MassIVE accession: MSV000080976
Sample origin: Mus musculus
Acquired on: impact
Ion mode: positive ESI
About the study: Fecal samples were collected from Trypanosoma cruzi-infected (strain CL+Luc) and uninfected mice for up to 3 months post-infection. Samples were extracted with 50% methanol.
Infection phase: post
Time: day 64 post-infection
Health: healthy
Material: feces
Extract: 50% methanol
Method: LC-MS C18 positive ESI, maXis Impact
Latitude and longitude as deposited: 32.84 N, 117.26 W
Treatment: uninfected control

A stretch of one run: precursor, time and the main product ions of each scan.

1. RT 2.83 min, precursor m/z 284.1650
m/z 72.088 | 0.09; 84.087 | 0.24; 86.102 | 0.16; 110.077 | 0.20; 120.086 | 1.00; 129.106 | 0.13; 130.092 | 0.24; 134.102 | 0.12; 136.080 | 0.08; 144.086 | 0.25; 147.119 | 0.19; 156.076 | 0.07; 159.118 | 0.34; 162.060 | 0.15; 162.097 | 0.19; 207.117 | 0.17; 210.047 | 0.12; 214.103 | 0.16; 220.032 | 0.09; 238.043 | 0.08; 254.038 | 0.09; 282.036 | 0.20.

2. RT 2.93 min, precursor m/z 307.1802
m/z 70.072 | 1.00; 71.076 | 0.06; 84.087 | 0.21; 86.103 | 0.15; 110.076 | 0.19; 112.092 | 0.79; 120.086 | 0.07; 129.108 | 0.07; 130.093 | 0.08; 137.065 | 0.31; 137.113 | 0.06; 147.118 | 0.09; 156.081 | 0.07; 159.097 | 0.06; 162.063 | 0.12; 175.124 | 0.10; 203.038 | 0.17; 221.052 | 0.11; 262.196 | 0.08; 264.214 | 0.07; 305.158 | 0.08; 307.180 | 0.17.

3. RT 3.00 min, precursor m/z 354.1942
m/z 84.087 | 0.08; 86.103 | 0.30; 110.078 | 0.15; 120.086 | 1.00; 121.090 | 0.11; 129.107 | 0.10; 130.091 | 0.16; 136.081 | 0.18; 143.124 | 0.17; 147.118 | 0.31; 162.059 | 0.06; 167.076 | 0.34; 182.088 | 0.06; 184.077 | 0.08; 191.122 | 0.09; 201.128 | 0.09; 202.086 | 0.08; 209.085 | 0.06; 217.102 | 0.08; 230.083 | 0.14; 260.200 | 0.10; 280.157 | 0.12.

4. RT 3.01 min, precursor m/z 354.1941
m/z 70.072 | 0.08; 84.088 | 0.19; 86.103 | 0.29; 103.061 | 0.09; 110.077 | 0.14; 120.086 | 1.00; 121.088 | 0.08; 129.109 | 0.14; 130.092 | 0.23; 136.081 | 0.20; 143.123 | 0.13; 147.118 | 0.27; 162.060 | 0.11; 167.075 | 0.22; 184.074 | 0.09; 191.123 | 0.13; 201.127 | 0.10; 217.099 | 0.07; 230.081 | 0.09; 260.201 | 0.11; 280.160 | 0.14; 308.201 | 0.15.

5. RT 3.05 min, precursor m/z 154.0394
m/z 102.051 | 0.08; 104.055 | 0.14; 105.048 | 0.07; 117.062 | 0.11; 128.055 | 0.48; 129.062 | 1.00; 130.070 | 0.33; 132.050 | 0.49; 133.060 | 0.11; 144.049 | 0.16; 145.057 | 0.05; 146.064 | 0.42.

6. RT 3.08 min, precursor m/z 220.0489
m/z 91.061 | 0.04; 107.055 | 0.23; 117.065 | 0.04; 118.071 | 0.08; 119.074 | 0.04; 120.086 | 0.06; 121.069 | 0.04; 128.055 | 0.38; 129.058 | 0.08; 130.072 | 0.04; 132.050 | 0.11; 146.065 | 1.00; 147.069 | 0.10; 184.013 | 0.21; 186.028 | 0.11; 187.030 | 0.04; 192.018 | 0.03; 192.040 | 0.03; 202.023 | 0.37; 203.027 | 0.03; 204.038 | 0.12; 217.993 | 0.06.

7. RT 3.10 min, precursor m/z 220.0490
m/z 105.050 | 0.04; 107.055 | 0.12; 117.065 | 0.05; 118.070 | 0.09; 121.069 | 0.04; 128.055 | 0.53; 129.057 | 0.06; 130.071 | 0.06; 132.051 | 0.09; 146.066 | 1.00; 147.069 | 0.11; 162.060 | 0.06; 174.027 | 0.06; 174.060 | 0.04; 184.012 | 0.26; 186.029 | 0.11; 202.023 | 0.31; 204.037 | 0.07.

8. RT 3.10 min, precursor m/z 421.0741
m/z 86.104 | 0.05; 110.077 | 0.03; 120.086 | 0.04; 136.080 | 0.12; 146.066 | 0.09; 184.013 | 0.05; 186.028 | 0.13; 202.023 | 0.11; 204.039 | 0.12; 220.033 | 0.10; 222.048 | 0.14; 230.018 | 0.29; 238.042 | 0.11; 240.059 | 0.14; 248.028 | 0.69; 249.032 | 0.08; 257.033 | 0.04; 266.038 | 1.00; 267.041 | 0.12; 284.048 | 0.12; 339.233 | 0.04; 421.071 | 0.09.

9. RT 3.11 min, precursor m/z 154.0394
m/z 56.974 | 0.05; 77.046 | 0.06; 102.052 | 0.12; 104.056 | 0.08; 117.063 | 0.06; 128.055 | 0.69; 129.063 | 1.00; 130.070 | 0.27; 132.050 | 0.36; 133.059 | 0.11; 144.049 | 0.06; 145.058 | 0.04; 146.066 | 0.49.

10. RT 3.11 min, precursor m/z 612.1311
m/z 146.065 | 0.04; 192.070 | 0.04; 230.017 | 0.16; 248.027 | 0.33; 249.030 | 0.06; 266.038 | 0.57; 267.041 | 0.06; 284.048 | 0.05; 383.159 | 0.04; 421.074 | 1.00; 422.078 | 0.24; 423.077 | 0.03; 439.085 | 0.21; 440.088 | 0.06.

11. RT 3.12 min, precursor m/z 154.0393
m/z 77.046 | 0.05; 102.051 | 0.10; 104.055 | 0.08; 105.052 | 0.09; 117.063 | 0.10; 128.055 | 0.62; 129.062 | 1.00; 130.047 | 0.04; 130.068 | 0.18; 132.050 | 0.45; 133.057 | 0.13; 138.043 | 0.04; 144.050 | 0.11; 145.056 | 0.06; 146.066 | 0.46.

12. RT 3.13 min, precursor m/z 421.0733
m/z 70.072 | 0.07; 86.103 | 0.11; 110.076 | 0.09; 120.086 | 0.12; 136.081 | 0.28; 146.065 | 0.18; 186.028 | 0.09; 202.022 | 0.08; 204.038 | 0.11; 220.034 | 0.09; 222.046 | 0.11; 230.017 | 0.40; 238.042 | 0.13; 240.058 | 0.11; 248.027 | 0.57; 249.031 | 0.08; 266.037 | 1.00; 276.200 | 0.10; 284.046 | 0.12; 321.220 | 0.07; 339.232 | 0.16; 421.077 | 0.12.

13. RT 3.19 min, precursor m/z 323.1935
m/z 72.087 | 0.19; 84.087 | 0.53; 86.102 | 0.24; 110.071 | 0.19; 120.087 | 0.84; 129.108 | 0.81; 130.070 | 0.68; 130.092 | 0.61; 132.086 | 0.31; 144.087 | 0.30; 146.064 | 0.32; 147.118 | 0.46; 159.097 | 1.00; 164.112 | 0.86; 166.054 | 0.20; 166.092 | 0.23; 170.065 | 0.24; 187.091 | 0.21; 255.155 | 0.22; 270.128 | 0.44; 272.183 | 0.19; 287.155 | 0.18.

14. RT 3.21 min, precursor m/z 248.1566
m/z 84.087 | 0.13; 91.060 | 0.09; 103.060 | 0.06; 104.068 | 0.05; 107.055 | 0.16; 112.118 | 0.25; 113.077 | 0.11; 119.055 | 0.06; 120.063 | 0.09; 129.144 | 0.05; 131.055 | 0.10; 155.123 | 0.58; 163.045 | 0.04; 179.090 | 0.06; 182.078 | 0.08; 197.100 | 0.05; 207.085 | 0.06; 210.072 | 0.15; 211.079 | 0.04; 225.096 | 1.00; 226.099 | 0.13; 229.206 | 0.05.

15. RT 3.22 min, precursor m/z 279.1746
m/z 69.078 | 0.06; 70.072 | 0.04; 84.086 | 0.04; 86.103 | 1.00; 91.060 | 0.03; 103.059 | 0.10; 107.056 | 0.03; 120.086 | 0.93; 121.091 | 0.08; 130.069 | 0.04; 130.092 | 0.05; 131.056 | 0.05; 136.082 | 0.03; 166.090 | 0.13; 167.112 | 0.07; 236.057 | 0.03; 252.051 | 0.03.

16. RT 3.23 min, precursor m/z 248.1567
m/z 84.087 | 0.14; 91.060 | 0.08; 103.060 | 0.06; 104.067 | 0.05; 107.055 | 0.12; 112.118 | 0.23; 113.077 | 0.11; 119.055 | 0.07; 120.062 | 0.10; 129.144 | 0.04; 131.055 | 0.11; 155.123 | 0.61; 156.127 | 0.05; 163.044 | 0.04; 179.090 | 0.07; 182.078 | 0.09; 197.101 | 0.06; 207.086 | 0.06; 210.072 | 0.14; 211.078 | 0.06; 225.096 | 1.00; 226.098 | 0.14.

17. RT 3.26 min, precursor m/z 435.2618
m/z 70.072 | 0.28; 72.088 | 0.28; 84.087 | 0.21; 86.103 | 1.00; 120.087 | 0.45; 129.108 | 0.45; 130.092 | 0.27; 136.081 | 0.29; 147.118 | 0.32; 149.064 | 0.24; 173.134 | 0.23; 185.170 | 1.00; 199.113 | 0.81; 204.139 | 0.57; 215.143 | 0.23; 227.108 | 0.90; 241.044 | 0.20; 285.103 | 0.22; 301.153 | 0.24; 318.182 | 0.43; 329.187 | 0.23; 329.691 | 0.20.

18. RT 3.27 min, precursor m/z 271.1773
m/z 84.087 | 0.18; 107.055 | 1.00; 108.058 | 0.05; 112.118 | 0.43; 113.076 | 0.10; 121.070 | 0.16; 129.145 | 0.06; 133.070 | 0.05; 134.077 | 0.06; 135.049 | 0.21; 148.057 | 0.08; 149.064 | 0.08; 150.073 | 0.53; 151.079 | 0.10; 155.124 | 0.52; 163.081 | 0.22; 165.096 | 0.24; 191.075 | 0.42; 205.022 | 0.09; 206.123 | 0.12; 223.033 | 0.12; 241.043 | 0.08.

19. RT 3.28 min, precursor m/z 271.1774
m/z 84.087 | 0.19; 107.055 | 1.00; 108.059 | 0.08; 112.118 | 0.36; 113.077 | 0.14; 121.070 | 0.14; 135.050 | 0.17; 148.057 | 0.09; 149.064 | 0.08; 150.073 | 0.49; 151.078 | 0.08; 155.123 | 0.48; 163.081 | 0.19; 165.096 | 0.19; 187.012 | 0.05; 191.075 | 0.36; 205.021 | 0.07; 206.122 | 0.10; 211.039 | 0.05; 212.179 | 0.05; 223.033 | 0.10; 241.044 | 0.05.

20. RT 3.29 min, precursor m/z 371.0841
m/z 84.088 | 0.05; 86.102 | 0.07; 110.077 | 0.06; 120.087 | 0.06; 129.108 | 0.04; 136.081 | 0.04; 147.118 | 0.04; 187.012 | 0.22; 205.022 | 0.59; 206.025 | 0.04; 223.033 | 1.00; 224.036 | 0.07; 241.042 | 0.75; 242.045 | 0.07; 259.054 | 0.06; 321.074 | 0.07.

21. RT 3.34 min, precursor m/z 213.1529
m/z 79.060 | 0.18; 81.076 | 0.07; 83.055 | 0.04; 91.060 | 0.07; 93.076 | 0.34; 95.055 | 0.05; 97.070 | 0.06; 105.051 | 0.06; 105.074 | 0.04; 107.055 | 0.03; 107.091 | 0.21; 133.106 | 0.12; 135.122 | 1.00; 136.125 | 0.08; 149.139 | 0.05; 195.095 | 0.05.

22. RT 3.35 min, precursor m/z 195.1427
m/z 79.061 | 0.26; 83.054 | 0.05; 91.060 | 0.14; 93.076 | 0.34; 95.055 | 0.05; 105.050 | 0.16; 105.074 | 0.06; 107.055 | 0.07; 107.091 | 0.19; 115.060 | 0.05; 128.057 | 0.05; 129.061 | 0.10; 131.093 | 0.05; 133.054 | 0.05; 133.106 | 0.18; 135.049 | 0.12; 135.122 | 1.00; 136.126 | 0.09; 146.065 | 0.06; 147.069 | 0.14; 149.137 | 0.06; 174.990 | 0.04.

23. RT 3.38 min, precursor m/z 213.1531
m/z 79.061 | 0.17; 81.076 | 0.05; 83.056 | 0.05; 84.966 | 0.11; 91.060 | 0.14; 93.076 | 0.25; 95.056 | 0.08; 97.071 | 0.05; 105.051 | 0.08; 105.076 | 0.06; 107.055 | 0.05; 107.091 | 0.14; 109.071 | 0.05; 119.069 | 0.04; 123.050 | 0.05; 133.107 | 0.21; 135.123 | 1.00; 136.124 | 0.09; 137.065 | 0.05; 151.117 | 0.06; 157.997 | 0.04; 159.123 | 0.04.

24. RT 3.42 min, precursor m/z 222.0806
m/z 107.055 | 0.39; 108.058 | 0.04; 116.055 | 0.08; 134.066 | 0.13; 144.050 | 0.24; 148.045 | 0.06; 162.060 | 1.00; 163.063 | 0.07; 206.122 | 0.07.

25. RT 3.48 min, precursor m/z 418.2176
m/z 86.103 | 0.28; 110.076 | 0.08; 120.086 | 0.10; 130.071 | 0.42; 132.087 | 0.43; 132.106 | 0.14; 134.066 | 0.11; 142.070 | 0.07; 143.123 | 0.13; 151.092 | 0.12; 159.097 | 1.00; 160.100 | 0.17; 170.065 | 0.46; 171.069 | 0.09; 177.107 | 0.12; 180.070 | 0.09; 187.149 | 0.10; 195.082 | 0.11; 221.096 | 0.15; 257.118 | 0.11; 289.142 | 0.13; 342.172 | 0.08.

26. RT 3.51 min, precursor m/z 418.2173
m/z 86.103 | 0.35; 110.077 | 0.19; 120.087 | 0.34; 130.071 | 0.45; 132.086 | 0.35; 132.107 | 0.16; 136.081 | 0.22; 143.123 | 0.13; 147.118 | 0.16; 157.138 | 0.14; 159.097 | 1.00; 160.101 | 0.13; 170.064 | 0.51; 177.107 | 0.21; 180.072 | 0.11; 187.149 | 0.22; 189.129 | 0.10; 201.129 | 0.10; 215.143 | 0.13; 221.098 | 0.27; 257.122 | 0.10; 289.143 | 0.17.

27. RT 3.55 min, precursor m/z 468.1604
m/z 72.089 | 0.05; 86.103 | 0.09; 107.055 | 0.13; 110.077 | 0.05; 120.086 | 0.10; 136.079 | 0.05; 137.065 | 0.18; 149.065 | 0.06; 159.097 | 0.12; 177.060 | 0.07; 205.137 | 0.06; 206.122 | 1.00; 220.138 | 0.05; 235.150 | 0.06; 236.132 | 0.33; 250.148 | 0.18; 277.195 | 0.09; 294.220 | 0.06; 307.206 | 0.09; 324.232 | 0.09; 455.256 | 0.43; 468.160 | 0.93.

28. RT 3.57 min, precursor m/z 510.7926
m/z 70.072 | 0.21; 84.087 | 0.24; 86.102 | 0.73; 110.077 | 0.27; 116.076 | 0.20; 120.086 | 1.00; 129.108 | 0.33; 136.081 | 0.43; 144.107 | 0.26; 147.119 | 0.28; 159.094 | 0.21; 173.135 | 0.24; 183.155 | 0.36; 187.151 | 0.34; 201.129 | 0.28; 211.148 | 0.25; 215.143 | 0.50; 229.157 | 0.29; 239.179 | 0.44; 259.170 | 0.33; 261.159 | 0.26; 267.175 | 0.21.

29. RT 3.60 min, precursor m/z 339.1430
m/z 70.072 | 0.33; 86.102 | 0.41; 110.076 | 0.16; 116.076 | 0.31; 120.086 | 1.00; 121.088 | 0.28; 143.125 | 0.21; 154.026 | 0.19; 172.034 | 0.21; 190.044 | 0.23; 205.093 | 0.15; 208.050 | 0.22; 228.106 | 0.31; 244.105 | 0.16; 245.110 | 0.70; 253.107 | 0.14; 254.115 | 0.32; 257.106 | 0.13; 274.182 | 0.15; 302.175 | 0.20; 319.102 | 0.20; 329.082 | 0.17.

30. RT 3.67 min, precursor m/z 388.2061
m/z 70.072 | 0.31; 84.087 | 0.14; 86.102 | 0.20; 110.077 | 0.22; 116.076 | 0.58; 120.086 | 1.00; 121.091 | 0.16; 129.107 | 0.13; 136.082 | 0.16; 147.119 | 0.24; 158.097 | 0.12; 161.065 | 0.14; 182.055 | 0.13; 194.053 | 0.15; 265.086 | 0.13; 282.159 | 0.19; 285.116 | 0.14; 327.163 | 0.12; 356.158 | 0.15; 372.192 | 0.79; 373.194 | 0.17; 386.191 | 0.30.
